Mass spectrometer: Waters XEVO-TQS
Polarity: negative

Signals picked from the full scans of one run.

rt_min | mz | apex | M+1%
0.57 | 62.027 | 1.3e7 | -
0.66 | 325.025 | 1.4e7 | -
0.66 | 325.089 | 1.4e7 | -
0.66 | 324.897 | 1.4e7 | -
0.66 | 324.833 | 1.3e7 | -
0.66 | 325.345 | 1.3e7 | -
0.66 | 310.941 | 1.3e7 | -
0.66 | 311.133 | 1.2e7 | -
0.66 | 324.961 | 1.2e7 | -
0.70 | 253.390 | 1.3e8 | -
0.70 | 253.326 | 1.3e8 | -
0.70 | 253.261 | 1.3e8 | -
0.70 | 253.133 | 1.3e8 | -
0.70 | 253.069 | 1.3e8 | -
0.70 | 255.054 | 1.3e8 | -
0.70 | 254.990 | 1.3e8 | -
0.70 | 254.926 | 1.3e8 | -
0.70 | 254.862 | 1.3e8 | -
0.70 | 254.798 | 1.3e8 | -
0.70 | 253.005 | 1.3e8 | -
0.70 | 252.941 | 1.3e8 | -
0.70 | 252.813 | 1.3e8 | -
0.70 | 252.749 | 1.3e8 | -
0.70 | 252.685 | 1.3e8 | -
0.70 | 274.644 | 1.3e8 | -
0.70 | 255.246 | 1.3e8 | -
0.70 | 255.374 | 1.3e8 | -
0.70 | 255.438 | 1.3e8 | -
0.70 | 255.182 | 1.3e8 | -
0.70 | 255.118 | 1.3e8 | -
0.70 | 255.310 | 1.3e8 | -
0.70 | 254.734 | 1.3e8 | -
0.70 | 254.670 | 1.3e8 | -
0.70 | 255.502 | 1.3e8 | -
0.70 | 254.606 | 9.4e7 | -
0.70 | 227.270 | 8.7e7 | -
0.70 | 227.334 | 8.2e7 | -
0.70 | 255.566 | 8.2e7 | -
0.70 | 255.630 | 5.3e7 | -
0.70 | 241.226 | 5.2e7 | -
0.70 | 256.206 | 4.8e7 | -
0.70 | 241.162 | 4.7e7 | -
0.70 | 241.034 | 4.6e7 | -
0.70 | 240.970 | 4.6e7 | -
0.70 | 256.078 | 4.5e7 | -
0.70 | 256.142 | 4.5e7 | -
0.70 | 255.694 | 4.4e7 | -
0.70 | 255.886 | 4.2e7 | -
0.70 | 256.014 | 4.2e7 | -
0.70 | 281.109 | 3.9e7 | -
0.70 | 255.822 | 3.9e7 | -
0.70 | 256.334 | 3.9e7 | -
0.70 | 283.286 | 3.7e7 | -
0.70 | 240.842 | 3.7e7 | -
0.70 | 283.222 | 3.5e7 | -
0.70 | 255.758 | 3.5e7 | -
0.70 | 282.902 | 3.5e7 | -
0.70 | 283.158 | 3.4e7 | -
0.70 | 282.966 | 3.3e7 | -
0.70 | 283.030 | 3.2e7 | -
0.70 | 283.094 | 3.2e7 | -
0.70 | 121.058 | 3.0e7 | -
0.70 | 120.994 | 3.0e7 | -
0.70 | 282.838 | 2.9e7 | -
0.70 | 282.774 | 2.9e7 | -
0.70 | 283.350 | 2.8e7 | -
0.70 | 120.802 | 2.7e7 | -
0.70 | 121.122 | 2.7e7 | -
0.70 | 120.930 | 2.6e7 | -
0.70 | 282.710 | 2.4e7 | -
0.70 | 120.738 | 2.4e7 | -
0.70 | 121.186 | 2.3e7 | -
0.70 | 121.250 | 2.3e7 | -
0.70 | 120.866 | 2.3e7 | -
0.70 | 120.610 | 2.1e7 | -
0.70 | 283.542 | 2.1e7 | -
0.70 | 120.674 | 2.0e7 | -
0.70 | 283.606 | 1.4e7 | -
0.70 | 121.314 | 1.3e7 | -
0.70 | 269.074 | 1.2e7 | -
0.70 | 268.946 | 1.2e7 | -
0.70 | 269.138 | 1.2e7 | -
0.75 | 297.050 | 3.0e7 | -
0.75 | 296.794 | 2.8e7 | -
0.75 | 296.922 | 2.7e7 | -
0.75 | 296.986 | 2.6e7 | -
0.75 | 296.666 | 2.6e7 | -
0.75 | 296.858 | 2.6e7 | -
0.75 | 296.730 | 2.6e7 | -
0.75 | 297.178 | 2.6e7 | -
0.75 | 297.114 | 2.4e7 | -
0.75 | 297.242 | 2.4e7 | -
0.75 | 296.602 | 2.3e7 | -
0.75 | 296.538 | 2.2e7 | -
0.75 | 297.306 | 2.2e7 | -
0.75 | 297.370 | 1.9e7 | -
0.75 | 297.434 | 1.3e7 | -
1.10 | 61.707 | 1.3e7 | -
1.14 | 61.963 | 1.6e7 | -
1.14 | 61.899 | 1.4e7 | -
1.14 | 62.091 | 1.3e7 | -
1.32 | 135.783 | 1.6e7 | -
1.36 | 135.911 | 2.2e7 | -
1.36 | 135.975 | 1.9e7 | -
1.36 | 136.104 | 1.9e7 | -
1.36 | 136.040 | 1.9e7 | -
1.36 | 135.847 | 1.7e7 | -
1.36 | 136.232 | 1.5e7 | -
1.36 | 136.168 | 1.5e7 | -
1.36 | 135.719 | 1.5e7 | -
1.36 | 135.655 | 1.3e7 | -
1.41 | 61.643 | 1.1e7 | -
1.54 | 61.835 | 1.3e7 | -
1.63 | 134.119 | 4.0e7 | -
1.63 | 134.055 | 3.8e7 | -
1.63 | 133.927 | 3.7e7 | -
1.63 | 133.863 | 3.5e7 | -
1.63 | 133.799 | 3.5e7 | -
1.63 | 134.183 | 3.5e7 | -
1.63 | 133.991 | 3.4e7 | -
1.63 | 133.735 | 2.9e7 | -
1.63 | 134.247 | 2.9e7 | -
1.63 | 133.671 | 2.7e7 | -
1.63 | 134.311 | 2.3e7 | -
1.63 | 133.607 | 2.0e7 | -
1.63 | 133.543 | 1.5e7 | -
1.63 | 134.375 | 1.5e7 | -
1.67 | 61.771 | 1.1e7 | -
2.30 | 197.821 | 3.3e7 | -
2.30 | 198.013 | 2.4e7 | -
2.30 | 195.644 | 2.2e7 | -
2.30 | 197.372 | 2.2e7 | -
2.30 | 198.141 | 1.2e7 | -
2.35 | 162.609 | 1.4e7 | -
2.35 | 160.944 | 1.3e7 | -
2.35 | 160.880 | 1.3e7 | -
2.35 | 162.801 | 1.2e7 | -
2.35 | 160.752 | 1.2e7 | -
2.35 | 162.737 | 1.2e7 | -
2.35 | 162.865 | 1.2e7 | -
2.70 | 162.673 | 1.5e7 | -
2.70 | 162.801 | 1.4e7 | -
2.70 | 162.609 | 1.3e7 | -
2.70 | 160.880 | 1.3e7 | -
2.70 | 162.865 | 1.3e7 | -
2.70 | 162.737 | 1.3e7 | -
2.70 | 160.816 | 1.2e7 | -
2.70 | 160.752 | 1.2e7 | -
2.74 | 162.993 | 1.5e7 | -
2.74 | 160.624 | 1.2e7 | -
2.74 | 160.688 | 1.2e7 | -
2.74 | 160.944 | 1.2e7 | -
2.79 | 197.564 | 2.9e7 | -
2.79 | 195.516 | 2.4e7 | -
2.79 | 195.580 | 2.4e7 | -
2.79 | 195.836 | 2.4e7 | -
2.79 | 197.308 | 1.6e7 | -
2.79 | 199.549 | 1.6e7 | -
2.79 | 195.324 | 1.6e7 | -
2.79 | 199.741 | 1.5e7 | -
2.79 | 199.933 | 1.3e7 | -
2.79 | 198.141 | 1.3e7 | -
2.83 | 197.628 | 3.2e7 | -
2.83 | 197.821 | 3.1e7 | -
2.83 | 197.756 | 3.0e7 | -
2.83 | 197.885 | 2.8e7 | -
2.83 | 197.949 | 2.7e7 | -
2.83 | 195.708 | 2.6e7 | -
2.83 | 198.013 | 2.5e7 | -
2.83 | 197.500 | 2.5e7 | -
2.83 | 197.436 | 2.4e7 | -
2.83 | 195.772 | 2.4e7 | -
2.83 | 195.900 | 2.4e7 | -
2.83 | 195.452 | 2.2e7 | -
2.83 | 195.644 | 2.1e7 | -
2.83 | 198.077 | 2.1e7 | -
2.83 | 197.372 | 2.0e7 | -
2.83 | 196.028 | 2.0e7 | -
2.83 | 196.092 | 1.7e7 | -
2.83 | 195.388 | 1.7e7 | -
2.83 | 199.677 | 1.6e7 | -
2.83 | 199.869 | 1.6e7 | -
2.83 | 197.244 | 1.3e7 | -
2.83 | 199.485 | 1.3e7 | -
2.83 | 200.061 | 1.3e7 | -
2.87 | 197.692 | 3.0e7 | -
2.87 | 195.964 | 2.5e7 | -
2.87 | 199.997 | 1.7e7 | -
2.87 | 199.805 | 1.6e7 | -
2.87 | 199.613 | 1.4e7 | -
2.92 | 255.566 | 1.2e7 | -
2.96 | 255.310 | 1.4e7 | -
2.96 | 179.318 | 1.2e7 | -
2.96 | 255.630 | 1.1e7 | -
3.00 | 255.822 | 1.6e7 | -
3.00 | 178.934 | 1.5e7 | -
3.00 | 178.806 | 1.4e7 | -
3.00 | 255.374 | 1.3e7 | -
3.00 | 255.502 | 1.2e7 | -
3.00 | 255.246 | 1.2e7 | -
